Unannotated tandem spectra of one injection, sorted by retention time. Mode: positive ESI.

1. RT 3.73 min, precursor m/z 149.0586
peak_mz rel_int
77.0356 1494
95.0462 2786
96.0509 426
105.0331 10000
106.0394 466
149.0588 1749

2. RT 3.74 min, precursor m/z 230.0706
peak_mz rel_int
95.0465 763
105.0317 10000
106.0352 1565
149.0579 8496
150.0632 928
179.0007 444
197.0117 984
215.0224 2043
217.0757 450

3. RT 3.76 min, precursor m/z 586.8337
peak_mz rel_int
89.0563 5796
133.0856 10000
177.1167 4700
199.0947 3145
217.1007 2880
261.1313 5695
287.1509 4237
288.1554 3210
349.1819 4668
393.2097 4932
437.2369 5000
438.2408 3210
481.2615 3973
503.2542 3177
558.0102 4204
565.2877 3510

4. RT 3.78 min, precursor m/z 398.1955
peak_mz rel_int
81.0662 855
95.0813 1407
123.1165 460
137.1295 762
147.1154 1361
165.1253 628
183.1370 878
208.1716 1750
216.0621 512
226.1817 1849
247.0831 751
257.1746 10000
258.1801 1832
362.1737 489
380.1865 779

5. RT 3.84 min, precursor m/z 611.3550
peak_mz rel_int
89.0565 6444
95.0454 1973
111.0416 3201
133.0841 10000
155.0726 2631
177.1133 6007
283.1717 1885
305.1624 1973
306.1649 2105
349.1790 1973
393.2094 2631
411.1074 1667
608.3107 6247
608.8204 4143
609.3188 2740

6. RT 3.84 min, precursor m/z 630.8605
peak_mz rel_int
87.0400 2290
89.0561 6953
95.0466 2048
133.0852 10000
155.0712 3531
177.1112 7221
199.0961 2829
261.1313 2452
287.1476 2128
305.1559 5309
349.1821 6224
393.2127 5283
437.2376 4688
481.2670 2480
525.2908 4122

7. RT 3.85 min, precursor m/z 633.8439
peak_mz rel_int
89.0577 916
133.0834 1938
137.0576 493
177.1123 614
261.1325 434
305.1606 1117
349.1843 641
393.2125 641
394.2213 524
437.2398 1631
481.2657 710
525.2878 625
630.3260 3522
630.8306 3691
631.3342 1297
631.8369 795
632.3307 487
633.8391 10000

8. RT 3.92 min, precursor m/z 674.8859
peak_mz rel_int
89.0569 4767
111.0415 2273
131.0719 1478
133.0835 10000
134.0846 1478
177.1117 3401
261.1320 3030
305.1590 1478
393.2075 3732
437.2347 1534
481.2602 2439
521.2678 1460
525.2866 2070

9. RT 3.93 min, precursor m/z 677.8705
peak_mz rel_int
89.0554 633
133.0813 1730
177.1136 1113
239.1552 793
437.2392 1402
481.2655 1250
525.2921 945
569.3117 671
674.3513 2630
674.8600 3925
675.3644 1517
677.8674 10000

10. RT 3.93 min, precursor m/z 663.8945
peak_mz rel_int
133.0820 1414
475.9962 529
540.0072 486
621.9529 627
622.0272 10000
623.0320 1414

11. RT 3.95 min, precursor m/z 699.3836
peak_mz rel_int
89.0569 1486
133.0822 651
134.0909 428
287.1492 602
305.1559 932
349.1791 1068
393.2131 764
437.2375 1350
481.2660 1697
482.2692 596
569.3150 575
696.3687 4028
696.8693 2239
697.3686 1003
699.3787 10000

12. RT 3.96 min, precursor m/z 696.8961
peak_mz rel_int
89.0579 6773
131.0673 4104
133.0828 10000
134.0858 3355
155.0693 2737
177.1126 5735
239.1537 2834
261.1289 4495
331.1737 5180
393.2085 4592
481.2616 4789

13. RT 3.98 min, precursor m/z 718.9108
peak_mz rel_int
89.0567 3316
133.0837 10000
177.1117 2352
283.1801 4330
287.1544 3181
393.2076 3234
419.2261 2113
481.2648 2861

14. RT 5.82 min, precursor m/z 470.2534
peak_mz rel_int
85.1000 500
88.0346 724
98.9813 602
106.0484 426
155.0113 1160
173.0228 1053
211.2043 697
285.2444 10000
286.2454 2373
298.2370 1326

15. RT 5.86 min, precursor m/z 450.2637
peak_mz rel_int
120.9638 542
195.0030 1170
285.2432 4165
286.2476 1055
325.2372 975
387.1914 1340
405.2024 10000
406.2058 2345
407.2103 530
448.2524 598

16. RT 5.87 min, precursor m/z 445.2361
peak_mz rel_int
120.9634 750
145.9935 414
172.9520 550
195.0030 1127
210.9681 423
228.9787 886
270.9307 505
285.2441 5757
286.2433 414
308.9466 1119
326.9529 771
364.9717 895
387.1925 1230
405.2030 10000
406.2059 1064
421.1664 1896
439.1760 1769
440.1815 465

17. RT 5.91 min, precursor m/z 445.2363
peak_mz rel_int
136.9284 517
190.9621 504
195.0006 786
211.2043 703
228.9784 658
285.2409 4202
308.9417 990
325.2346 856
387.1892 970
405.2029 10000
406.2075 1124
421.1686 715
439.1750 952

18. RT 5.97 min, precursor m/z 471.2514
peak_mz rel_int
95.0829 527
120.9643 1920
164.0078 1763
285.2426 435
308.9459 635
311.1943 522
311.2592 10000
312.2602 1284
431.2144 2042
432.2130 444
447.1859 2063
448.1859 810
465.2004 670

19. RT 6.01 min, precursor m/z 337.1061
peak_mz rel_int
87.0396 486
103.0734 4968
119.0686 517
175.1329 906
331.2186 512
337.1070 10000

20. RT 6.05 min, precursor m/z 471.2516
peak_mz rel_int
120.9644 612
172.9511 687
195.0054 862
228.9789 1244
246.9894 614
308.9459 1091
311.1897 792
311.2599 4724
312.2641 663
329.2029 522
391.1539 620
413.2073 1198
429.1738 700
431.2180 8604
432.2217 1139
447.1834 10000
448.1863 2661
465.1953 1531

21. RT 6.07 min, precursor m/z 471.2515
peak_mz rel_int
120.9645 618
190.9633 506
195.0034 1124
210.9682 624
246.9899 489
308.9470 858
311.1905 580
311.2594 4204
312.2667 737
329.2018 792
364.9731 535
413.2086 757
429.1701 819
431.2176 7324
432.2212 1057
447.1831 10000
448.1861 2605
465.1925 1179

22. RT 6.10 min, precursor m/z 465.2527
peak_mz rel_int
120.9647 1004
136.9289 745
140.0676 1059
190.9610 758
195.0021 2295
299.2613 5757
300.2594 1571
308.9452 2084
311.2607 2876
326.9620 888
364.9752 977
401.2018 950
419.2180 10000
420.2217 4399
435.1890 2015
447.1824 5122
448.1871 2015
453.1930 1578

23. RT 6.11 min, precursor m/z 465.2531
peak_mz rel_int
120.9654 1412
155.0108 635
195.0011 690
210.9647 526
228.9785 641
299.2594 4590
300.2618 1008
308.9430 827
311.2548 1912
401.2019 701
402.2160 652
419.2203 10000
420.2209 4211
435.1843 958
447.1822 2710
448.1829 761
453.1950 1096
462.2667 920

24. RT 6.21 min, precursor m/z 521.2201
peak_mz rel_int
154.9395 482
172.9533 834
190.9645 569
210.9664 709
228.9775 1077
246.9903 910
311.1847 717
329.0752 1164
329.2003 838
391.1577 614
429.1756 2089
429.6692 705
447.1841 10000
448.1830 2869
465.1906 1262
519.3450 489
521.2239 758

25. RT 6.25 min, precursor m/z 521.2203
peak_mz rel_int
136.9297 559
154.9407 416
172.9499 1085
190.9600 697
207.9974 646
210.9645 646
228.9819 882
246.9927 1233
311.1898 1071
311.2607 720
329.2007 573
391.1514 443
429.1722 1172
429.6751 429
447.1817 10000
448.1843 2876
465.1928 1583
521.2255 600

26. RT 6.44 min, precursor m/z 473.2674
peak_mz rel_int
120.9659 558
154.9384 556
172.9534 576
195.0023 996
228.9790 1082
308.9472 2122
313.2745 6934
314.2778 1130
326.9563 765
353.2705 803
364.9724 1109
415.2248 1168
433.2338 10000
434.2361 1390
449.1995 2625
450.1984 900
467.2089 2371
468.2086 604

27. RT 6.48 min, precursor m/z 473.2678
peak_mz rel_int
154.9401 557
172.9529 479
190.9625 483
195.0023 1310
210.9688 606
228.9785 1343
246.9907 810
308.9460 2310
313.2744 6050
314.2783 1099
364.9743 1214
415.2240 1103
433.2332 10000
434.2347 834
449.1997 3257
450.1994 707
467.2107 2876
468.2151 624

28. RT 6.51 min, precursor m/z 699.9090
peak_mz rel_int
282.2790 587
308.9462 403
313.2766 10000
314.2802 1769
315.2820 443
436.2800 663
449.2000 1357
454.2955 2418
455.2996 1017
467.2143 784
529.1714 452
554.1933 681
572.2000 757
585.1932 1039
586.2002 443
590.2214 515
603.2026 443

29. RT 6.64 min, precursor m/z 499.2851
peak_mz rel_int
145.9968 690
195.0034 1608
308.9478 776
313.2751 2290
325.2750 1044
339.2919 4585
340.2972 1041
441.2393 1332
459.2511 10000
460.2531 2014
475.2129 3430
476.2202 674

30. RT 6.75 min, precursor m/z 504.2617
peak_mz rel_int
155.0089 400
176.9926 1881
195.0038 3984
239.2388 465
269.0426 782
313.2751 10000
314.2787 1704
415.2232 1019
433.2329 563

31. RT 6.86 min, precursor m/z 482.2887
peak_mz rel_int
98.9814 479
155.0107 1378
173.0200 554
313.2756 10000
314.2786 1285
339.2875 413

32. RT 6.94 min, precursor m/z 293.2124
peak_mz rel_int
95.0833 645
109.0623 935
109.0992 527
121.0989 767
122.0726 492
123.0788 969
135.0780 3247
136.0857 530
137.0952 764
149.0956 1183
150.0997 664
151.1102 10000
152.1144 1027
164.9860 714
206.9935 573
233.1850 527
275.2025 508
293.2123 5396

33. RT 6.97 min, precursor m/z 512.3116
peak_mz rel_int
95.0823 625
98.9813 500
155.0093 946
173.0189 717
231.1385 441
239.2394 2229
265.2548 432
275.1531 473
313.2746 3420
314.2795 609
339.2906 10000
340.2947 2404
350.2573 550
353.2654 500
431.2892 776

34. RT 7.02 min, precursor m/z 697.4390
peak_mz rel_int
96.0421 720
126.0530 3013
144.0645 10000
145.0702 663
181.1603 507
198.1866 467
216.1952 499
226.2153 430
310.2390 656
311.2312 648
322.2379 4771
323.2431 861
352.2486 2249
353.2485 583
370.2602 4299
371.2633 1046
585.4485 3020
586.4518 1553

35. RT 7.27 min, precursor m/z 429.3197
peak_mz rel_int
303.1833 1364
321.1960 448
429.3219 10000

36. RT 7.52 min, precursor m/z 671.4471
peak_mz rel_int
347.2212 10000
348.2244 3669
351.2524 1244
381.1942 721
399.2051 653

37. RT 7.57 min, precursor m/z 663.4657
peak_mz rel_int
177.1100 279
247.2055 370
283.2612 653
313.2794 342
339.2598 677
622.0280 1006
663.4642 10000

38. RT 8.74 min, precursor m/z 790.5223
peak_mz rel_int
311.2594 9854
312.2604 2377
313.2699 810
364.2867 10000
365.2891 1975
382.2956 1198
446.2697 836
536.2914 500
772.5188 922
773.5132 784
774.5309 560
790.5333 3687

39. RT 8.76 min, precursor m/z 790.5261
peak_mz rel_int
311.2591 7441
312.2616 1804
336.2934 666
364.2878 10000
365.2869 2754
366.2943 572
382.2921 1121
754.5065 446
772.5180 1085
773.5109 635
790.5333 1846

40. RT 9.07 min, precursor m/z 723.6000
peak_mz rel_int
579.5471 275
580.5337 230
723.6016 10000

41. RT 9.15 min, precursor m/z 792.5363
peak_mz rel_int
311.2599 6880
312.2627 1628
313.2747 4646
314.2791 1016
315.2829 507
364.2845 3953
365.2898 802
366.3011 10000
367.3049 2268
382.3023 1191
384.3133 1257
756.5123 829
757.5214 489
774.5275 1321
775.5294 528
776.5347 416

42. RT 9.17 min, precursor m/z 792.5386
peak_mz rel_int
311.2582 6562
312.2605 1666
313.2748 4138
314.2805 599
364.2847 4229
365.2908 773
366.3009 10000
367.3064 2323
382.2973 676
384.3107 1002
385.3134 555
446.2657 457
464.2773 599
756.5216 818
774.5303 1462
775.5248 912

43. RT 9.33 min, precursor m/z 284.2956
peak_mz rel_int
84.0752 732
98.0950 619
115.9644 989
116.9725 811
117.9583 925
210.8821 1273
212.8786 569
215.8871 782
228.8930 1628
229.8982 569
230.8879 676
246.9081 540
251.9122 1401
266.2860 847
267.2935 540
284.2969 10000

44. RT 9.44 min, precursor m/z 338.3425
peak_mz rel_int
88.0720 10000
97.0981 2563
338.3410 3621

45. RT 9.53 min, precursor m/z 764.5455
peak_mz rel_int
98.0571 836
117.0875 418
313.2733 5332
314.2795 975
336.2893 5210
337.2948 1277
354.3029 10000
355.3053 2391
372.3123 650
764.5439 1569

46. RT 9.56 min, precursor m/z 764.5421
peak_mz rel_int
98.0582 576
99.0770 547
108.0851 480
166.1224 498
299.2614 468
311.2588 583
313.2754 5327
314.2761 991
336.2909 3542
337.2919 1207
354.3010 10000
355.3041 2289
372.3126 1243
373.3157 475
746.5253 535
764.5389 2072

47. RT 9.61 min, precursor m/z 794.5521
peak_mz rel_int
313.2741 9834
314.2785 2323
366.3021 10000
367.3049 2449
368.3098 516
384.3134 1776
385.3107 508
433.2281 536
776.5486 1244
777.5519 591

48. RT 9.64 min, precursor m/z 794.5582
peak_mz rel_int
313.2756 5850
314.2809 1353
366.3029 10000
367.3051 2458
384.3140 1426
385.3121 435
758.5342 414
776.5407 1252
777.5409 652

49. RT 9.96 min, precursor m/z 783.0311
peak_mz rel_int
417.2453 8198
431.2307 8501
475.2704 10000
649.4041 7900

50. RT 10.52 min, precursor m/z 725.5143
peak_mz rel_int
285.2442 577
313.2782 901
469.2756 862
725.5162 10000

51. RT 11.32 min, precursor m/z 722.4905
peak_mz rel_int
439.2039 1863
495.2666 6729
496.2717 2642
497.2758 484
551.3281 9736
552.3320 3755
553.3303 594
607.3906 10000
608.3943 3696
609.3991 1086
663.4537 6909
664.4559 3120
665.4636 771
685.4345 6514
686.4360 1517

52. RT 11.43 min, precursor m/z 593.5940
peak_mz rel_int
309.3269 1869
310.3124 10000
311.3157 2097
327.3359 2917
328.3416 707
338.3380 423
593.5923 819

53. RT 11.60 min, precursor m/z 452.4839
peak_mz rel_int
115.9611 435
117.9553 487
200.2032 653
228.2310 525
274.8011 383
452.4831 10000

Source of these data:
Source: Leptospira
Acquired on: maXis
Sample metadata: strain: V10; medium: medium with vitamin B12; method: C18 LC-MS/MS positive mode, maXis
Data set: Leptospira-media-test
Tags: Leptospira media
Repository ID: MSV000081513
